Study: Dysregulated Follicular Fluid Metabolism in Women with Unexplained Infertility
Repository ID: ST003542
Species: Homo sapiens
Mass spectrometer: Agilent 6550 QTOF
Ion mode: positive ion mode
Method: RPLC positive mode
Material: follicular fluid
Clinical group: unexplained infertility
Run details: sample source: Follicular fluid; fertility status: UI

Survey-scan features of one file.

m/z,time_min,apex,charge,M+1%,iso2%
164.0436,19.65,5.7e2,-,-,-
340.3517,19.65,5.3e2,-,-,-
166.0841,19.65,5.1e2,-,-,-
221.1502,19.65,4.5e2,-,-,-
297.2374,19.65,4.3e2,-,-,-
214.0749,19.65,3.9e2,-,-,-
221.0213,19.65,3.9e2,-,-,-
198.1191,19.65,3.8e2,-,-,-
244.8656,19.65,3.8e2,-,-,-
101.9916,19.65,3.6e2,-,-,-
339.3400,19.65,3.6e2,-,-,-
133.0610,19.69,5.3e2,-,-,-
123.0165,19.69,4.7e2,-,-,-
175.1434,19.69,2.5e2,-,-,-
120.0852,19.77,8.8e2,-,-,-
203.0452,19.77,6.5e2,-,-,-
182.0603,19.77,6.5e2,-,-,-
159.9999,19.77,4.0e2,-,-,-
136.9285,19.77,3.9e2,-,-,-
169.1194,19.77,3.6e2,-,-,-
357.0552,19.77,3.4e2,-,-,-
229.0611,19.80,6.7e2,-,-,-
101.0230,19.80,5.3e2,-,-,-
189.0174,19.84,8.5e2,-,-,-
188.0646,19.84,8.2e2,-,-,-
171.9804,19.84,4.6e2,-,-,-
128.9595,19.84,3.9e2,-,-,-
250.0552,19.84,3.9e2,-,-,-
194.8560,19.84,3.4e2,-,-,-
201.0702,19.88,9.7e2,-,-,-
164.0475,19.88,7.8e2,-,-,-
201.0020,19.88,7.5e2,-,-,-
267.0764,19.88,6.1e2,-,-,-
253.2124,19.88,5.0e2,-,-,-
170.0190,19.88,3.7e2,-,-,-
138.9604,19.88,3.3e2,-,-,-
243.9495,19.88,3.3e2,-,-,-
143.0785,19.95,8.6e2,-,-,-
100.0498,19.95,7.8e2,-,-,-
107.0830,19.98,6.9e2,-,-,-
